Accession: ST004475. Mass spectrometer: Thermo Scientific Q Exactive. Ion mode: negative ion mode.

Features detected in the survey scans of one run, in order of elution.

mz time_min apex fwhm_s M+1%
97.026 5.84 6.8e4 4 -
686.519 5.85 3.4e5 4 -
362.982 5.85 3.2e5 10 -
973.026 5.85 3.0e5 4 -
198.975 5.85 2.1e5 7 -
633.541 5.85 2.0e5 6 -
209.999 5.85 2.0e5 12 -
140.009 5.85 1.5e5 11 -
714.425 5.85 1.2e5 6 -
72.072 5.85 6.0e4 6 -
809.523 5.86 3.1e5 7 -
632.525 5.86 2.4e5 6 -
128.005 5.86 2.2e5 7 -
636.043 5.86 2.8e5 6 -
674.538 5.87 2.8e5 6 -
880.548 5.87 2.0e5 2 -
633.550 5.87 2.0e5 3 -
157.011 5.87 1.9e5 7 -
486.005 5.87 7.6e4 7 -
551.450 5.88 3.0e5 5 -
604.014 5.88 2.2e5 9 -
577.548 5.88 9.1e4 11 -
687.019 5.88 8.1e4 3 -
308.030 5.89 3.4e5 12 -
897.498 5.89 3.1e5 14 -
365.031 5.89 2.3e5 15 -
444.985 5.89 2.1e5 4 -
810.024 5.89 1.8e5 7 -
364.979 5.89 1.7e5 7 -
124.002 5.90 3.1e5 5 -
891.526 5.90 2.9e5 7 -
82.003 5.91 2.2e5 4 -
142.303 5.91 7.2e4 6 -
769.022 5.92 1.7e5 4 -
306.198 5.92 1.2e5 9 -
973.527 5.92 8.5e4 5 -
447.034 5.93 2.4e5 2 -
141.178 5.93 2.4e5 19 -
727.520 5.94 2.7e5 3 -
304.963 5.94 7.8e4 6 -
591.024 5.95 3.0e5 15 -
904.007 5.95 2.4e5 4 -
141.195 5.95 1.4e5 6 -
780.501 5.95 8.3e4 7 -
610.069 5.96 2.4e5 12 -
862.002 5.96 1.9e5 4 -
627.018 5.96 1.4e5 8 -
282.975 5.96 5.7e4 5 -
125.993 5.96 4.9e4 4 -
780.000 5.97 2.4e5 6 -
365.064 5.97 1.2e5 2 -
130.060 5.97 1.2e5 2 -
364.979 5.97 5.4e4 6 -
469.350 5.98 2.7e5 6 -
822.004 5.98 2.4e5 8 -
553.011 5.98 2.3e5 5 -
657.999 5.98 2.0e5 11 -
119.054 5.98 1.5e5 4 -
944.005 5.98 1.4e5 7 -
851.025 5.98 1.3e5 6 -
692.072 5.99 2.0e5 8 -
891.525 5.99 1.9e5 2 -
533.991 5.99 1.5e5 4 -
551.443 5.99 1.4e5 4 -
264.016 5.99 1.2e5 9 -
731.012 5.99 1.2e5 3 -
709.021 5.99 9.5e4 4 -
417.322 6.00 1.8e5 4 -
575.996 6.00 1.8e5 6 -
143.071 6.00 1.5e5 4 -
251.070 6.00 1.4e5 8 -
821.504 6.00 1.0e5 3 -
709.978 6.00 8.9e4 3 -
862.504 6.00 8.8e4 3 -
635.015 6.00 8.4e4 6 -
493.993 6.01 1.3e5 8 -
657.497 6.01 1.0e5 5 -
137.036 6.01 1.0e5 8 -
697.998 6.02 3.1e5 8 -
346.019 6.02 2.8e5 12 -
615.994 6.02 2.4e5 9 51
545.015 6.02 1.8e5 14 -
137.991 6.02 1.6e5 21 -
130.060 6.02 1.2e5 3 -
273.053 6.02 1.1e5 6 -
140.009 6.02 1.1e5 5 -
791.981 6.02 9.5e4 6 -
346.260 6.02 8.9e4 5 -
873.983 6.02 8.4e4 3 -
211.059 6.02 4.2e4 7 -
739.500 6.03 9.7e4 3 -
926.964 6.03 9.7e4 3 -
141.285 6.03 7.1e4 11 -
128.045 6.03 7.1e4 5 -
463.012 6.04 3.0e5 17 -
199.008 6.04 1.1e5 5 -
137.025 6.04 1.0e5 6 -
529.069 6.04 4.8e4 5 -
245.043 6.05 3.1e5 7 -
386.784 6.05 3.0e5 4 -
238.994 6.05 1.9e5 11 -
122.022 6.05 1.0e5 12 -
92.034 6.05 8.1e4 3 -
140.799 6.05 8.1e4 6 -
141.966 6.06 2.7e5 3 -
142.996 6.06 1.0e5 19 -
171.027 6.06 1.0e5 4 -
844.962 6.06 6.8e4 5 -
545.972 6.06 4.2e4 6 -
225.994 6.07 2.6e5 11 -
131.091 6.07 8.1e4 5 -
232.975 6.07 8.0e4 5 -
143.076 6.07 7.4e4 7 -
832.982 6.07 7.4e4 2 -
283.028 6.08 3.2e5 12 -
553.987 6.08 8.0e4 3 -
390.294 6.08 7.7e4 74 -
668.976 6.08 7.6e4 6 -
614.985 6.08 7.2e4 7 -
292.011 6.08 3.7e4 3 -
137.061 6.09 9.3e4 9 -
82.003 6.09 8.1e4 6 -
586.973 6.09 7.9e4 5 -
417.249 6.09 6.1e4 5 -
140.856 6.10 1.1e5 4 -
243.124 6.10 9.8e4 5 -
197.048 6.10 8.5e4 4 -
140.009 6.10 7.0e4 5 -
401.218 6.10 5.8e4 6 -
153.092 6.10 5.7e4 5 -
696.988 6.10 5.1e4 7 -
307.997 6.11 2.9e5 11 -
320.034 6.11 2.6e5 6 -
328.984 6.11 1.7e5 24 -
95.050 6.11 9.7e4 5 -
566.043 6.11 9.6e4 5 -
461.275 6.11 9.2e4 6 -
648.046 6.11 8.6e4 3 -
403.264 6.11 6.6e4 6 -
361.223 6.11 6.5e4 3 -
199.134 6.11 6.0e4 3 -
565.323 6.11 5.4e4 3 -
327.181 6.11 5.1e4 2 -
140.749 6.11 4.8e4 10 -
134.036 6.11 3.6e4 16 -
461.200 6.11 2.9e4 3 -
265.075 6.12 2.9e5 8 -
402.037 6.12 2.7e5 5 -
97.066 6.12 2.2e5 7 -
484.039 6.12 1.7e5 5 -
238.031 6.12 1.6e5 3 -
472.003 6.12 1.5e5 6 -
120.017 6.12 1.3e5 6 -
335.171 6.12 1.2e5 3 -
321.155 6.12 1.2e5 5 -
224.165 6.12 1.2e5 7 -
241.108 6.12 1.1e5 5 -
447.066 6.12 9.7e4 14 -
403.233 6.12 8.8e4 6 -
293.176 6.12 8.2e4 6 -
275.150 6.12 8.2e4 3 -
319.176 6.12 7.7e4 5 -
194.988 6.12 7.4e4 6 -
301.165 6.12 7.2e4 5 -
417.213 6.12 7.0e4 6 -
165.028 6.12 6.9e4 3 -
219.087 6.12 6.2e4 5 -
451.254 6.12 6.0e4 5 -
303.181 6.12 5.9e4 6 -
493.265 6.12 5.9e4 5 -
300.009 6.12 5.8e4 4 -
680.957 6.12 5.4e4 7 -
283.155 6.12 5.2e4 5 -
551.307 6.12 4.8e4 3 -
139.038 6.12 4.4e4 3 -
122.037 6.12 4.4e4 6 -
121.066 6.12 4.3e4 3 -
389.291 6.13 3.2e5 113 -
459.326 6.13 2.8e5 12 36
379.197 6.13 2.8e5 5 -
259.091 6.13 2.7e5 2 -
363.202 6.13 2.1e5 7 -
437.239 6.13 1.9e5 6 26
317.160 6.13 1.6e5 5 -
99.045 6.13 1.5e5 7 -
259.118 6.13 1.5e5 3 -
333.155 6.13 1.5e5 5 -
305.160 6.13 1.5e5 5 -
391.197 6.13 1.4e5 4 -
421.244 6.13 1.4e5 6 -
375.202 6.13 1.3e5 4 -
168.066 6.13 1.2e5 6 -
453.234 6.13 1.2e5 3 -
111.045 6.13 1.2e5 6 -
419.228 6.13 1.2e5 5 -
299.150 6.13 1.1e5 5 -
361.187 6.13 1.1e5 3 -
346.260 6.13 1.1e5 4 -
246.041 6.13 1.1e5 4 -
393.213 6.13 1.0e5 3 -
215.065 6.13 1.0e5 3 -
449.239 6.13 1.0e5 3 -
331.176 6.13 9.7e4 5 -
217.108 6.13 9.6e4 5 -
519.347 6.13 9.6e4 11 -
495.280 6.13 9.5e4 5 -
357.192 6.13 9.0e4 4 -
535.290 6.13 9.0e4 3 -
535.312 6.13 8.9e4 4 -
435.223 6.13 8.1e4 5 -
180.957 6.13 7.5e4 4 -
435.260 6.13 7.5e4 5 -
511.276 6.13 7.4e4 3 -
507.281 6.13 7.3e4 3 -
180.038 6.13 7.2e4 6 -
347.171 6.13 7.0e4 6 -
335.089 6.13 6.6e4 4 -
261.134 6.13 6.4e4 6 -
195.102 6.13 6.3e4 6 -
151.076 6.13 6.0e4 2 -
221.155 6.13 5.9e4 5 -
431.228 6.13 5.8e4 6 -
373.186 6.13 5.8e4 7 -
315.145 6.13 5.7e4 5 -
329.160 6.13 5.7e4 4 -
491.286 6.13 5.6e4 5 -
97.029 6.13 5.5e4 3 -
377.181 6.13 5.4e4 4 -
359.171 6.13 5.4e4 5 -
553.322 6.13 5.2e4 3 -
415.233 6.13 4.9e4 6 -
389.218 6.13 4.9e4 5 -
235.121 6.13 4.9e4 5 -
379.233 6.13 4.9e4 3 -
153.056 6.13 4.7e4 9 -
461.239 6.13 4.7e4 4 -
142.051 6.13 4.5e4 6 -
337.187 6.13 4.3e4 5 -
225.113 6.13 4.0e4 4 -
213.113 6.13 3.8e4 3 -
139.040 6.13 3.6e4 23 -
311.168 6.14 3.0e5 5 -
103.957 6.14 2.7e5 5 -
159.002 6.14 2.5e5 5 -
325.184 6.14 1.9e5 6 -
246.981 6.14 1.8e5 57 -
164.039 6.14 1.7e5 6 -
158.989 6.14 1.4e5 27 -
352.213 6.14 1.3e5 5 -
277.129 6.14 1.2e5 3 -
395.192 6.14 1.2e5 3 -
297.153 6.14 1.1e5 5 -
477.270 6.14 1.0e5 5 -
244.130 6.14 1.0e5 3 -
377.218 6.14 9.6e4 5 -
433.244 6.14 9.3e4 6 -
163.024 6.14 8.2e4 10 -
405.213 6.14 7.9e4 5 -
273.134 6.14 7.2e4 6 -
479.285 6.14 7.2e4 5 -
321.192 6.14 6.8e4 3 -
196.011 6.14 6.5e4 5 -
215.115 6.14 6.3e4 3 -
291.145 6.14 6.1e4 4 -
345.192 6.14 6.0e4 8 -
289.129 6.14 5.7e4 3 -
87.020 6.14 5.7e4 17 -
489.270 6.14 5.6e4 2 -
463.254 6.14 5.6e4 5 -
387.202 6.14 5.6e4 4 -
177.092 6.14 4.9e4 2 -
345.155 6.14 4.5e4 6 -
220.991 6.14 4.4e4 5 -
409.207 6.14 4.4e4 3 -
137.028 6.14 4.2e4 6 -
303.145 6.14 4.2e4 3 -
252.073 6.14 4.2e4 4 -
167.065 6.14 3.6e4 7 -
114.936 6.15 2.1e5 6 -
105.955 6.15 1.5e5 7 -
163.062 6.15 1.0e5 8 -
215.051 6.15 8.5e4 6 -
239.059 6.15 6.1e4 12 -
110.025 6.15 5.0e4 8 -
158.910 6.15 4.6e4 3 -
331.140 6.15 4.5e4 6 -
213.964 6.15 4.3e4 2 -
249.081 6.15 3.5e4 2 -
382.012 6.16 3.1e4 5 -
148.906 6.17 5.3e4 2 -
156.912 6.18 1.0e5 23 -
450.980 6.18 7.1e4 10 -
532.982 6.18 7.1e4 13 -
124.052 6.18 6.6e4 31 -
121.072 6.18 3.0e4 6 -
179.038 6.18 3.3e5 6 -
135.045 6.18 1.1e5 564 -
150.921 6.18 7.4e4 22 -
418.325 6.18 4.6e4 18 -
183.005 6.18 4.0e4 45 -
297.102 6.18 3.8e4 4 -
195.077 6.18 3.5e4 9 -
123.056 6.19 1.2e5 12 -
148.970 6.19 6.9e4 7 -
75.028 6.19 3.8e4 14 -
516.951 6.19 3.8e4 11 -
130.061 6.20 1.5e5 74 -
165.038 6.20 1.4e5 20 -
368.977 6.20 8.2e4 15 -
202.029 6.20 7.8e4 26 -
235.973 6.20 7.7e4 26 -
164.042 6.20 6.2e4 20 -
168.002 6.20 5.3e4 7 -
163.941 6.20 4.0e4 12 -
147.963 6.20 3.9e4 6 -
119.976 6.21 8.5e4 13 -
103.024 6.21 4.8e4 18 -
162.940 6.21 3.3e4 6 -
338.998 6.21 3.0e4 18 -
145.971 6.21 2.9e4 43 -
101.981 6.22 9.5e4 6 -
99.047 6.22 4.9e4 43 -
117.929 6.23 5.4e4 11 -
78.919 6.23 3.5e4 55 -
152.919 6.23 3.4e4 21 -
104.021 6.24 3.3e5 21 -
159.939 6.24 1.2e5 12 -
135.971 6.24 8.8e4 20 -
164.984 6.24 4.5e4 19 -
161.884 6.24 3.7e4 5 -
120.987 6.24 3.1e4 44 -
182.893 6.24 3.1e4 6 -
165.056 6.24 2.9e4 18 -
158.939 6.25 3.0e5 15 -
88.004 6.25 1.8e5 22 -
128.045 6.25 6.3e4 46 -
142.075 6.25 5.2e4 6 -
158.910 6.25 4.8e4 13 -
161.885 6.25 4.4e4 5 -
204.970 6.25 4.2e4 8 -
434.948 6.25 4.2e4 9 -
98.949 6.25 4.1e4 13 -
223.127 6.25 3.9e4 9 -
142.925 6.25 3.1e4 15 -
160.935 6.26 3.5e5 12 -
122.033 6.26 1.9e5 183 -
159.887 6.26 1.3e5 10 -
193.065 6.26 8.6e4 11 -
122.025 6.26 4.7e4 8 -
196.025 6.26 3.7e4 17 -
83.001 6.26 3.3e4 11 -
188.056 6.27 1.6e5 7 -
253.086 6.27 1.1e5 12 -
124.984 6.27 7.9e4 5 -
135.030 6.27 5.3e4 16 -
191.020 6.27 4.7e4 21 -
158.082 6.27 4.1e4 24 -
80.917 6.27 3.8e4 46 -
76.012 6.27 3.0e4 11 -
197.082 6.27 2.9e4 54 -
182.920 6.28 6.8e4 5 -
139.015 6.28 3.0e4 35 -
213.015 6.29 6.1e4 22 -
153.031 6.29 3.8e4 20 -
177.077 6.30 1.4e5 15 -
116.035 6.30 1.2e5 25 -
161.936 6.30 4.5e4 16 -
110.036 6.30 4.5e4 24 -
147.066 6.31 6.4e4 15 -
141.001 6.31 5.1e4 12 -
122.025 6.31 4.3e4 3 -
191.092 6.31 4.2e4 17 -
146.059 6.31 3.3e4 17 -
201.983 6.31 2.9e4 7 -
106.041 6.32 5.5e4 10 -
217.108 6.32 5.5e4 41 -
90.028 6.32 5.1e4 21 -
203.023 6.33 1.8e5 26 -
286.974 6.33 7.3e4 45 -
159.030 6.33 5.9e4 9 -
352.945 6.33 4.8e4 21 -
256.995 6.33 4.0e4 21 -
176.984 6.33 4.0e4 6 -
127.015 6.33 2.9e4 25 -
314.946 6.34 1.1e5 25 -
161.082 6.34 7.0e4 17 -
116.044 6.34 5.0e4 89 -
213.077 6.34 4.6e4 205 -
141.073 6.34 3.1e4 5 -
310.935 6.34 2.9e4 38 -
227.065 6.35 3.3e5 16 -
143.046 6.35 8.8e4 13 -
163.061 6.35 3.8e4 12 -
100.986 6.35 2.9e4 16 -
391.071 6.35 2.9e4 11 -
165.040 6.36 6.3e4 19 -
77.015 6.36 2.9e4 29 -
99.009 6.37 1.8e5 11 -
127.040 6.37 1.3e5 117 -
126.056 6.37 1.2e5 458 -
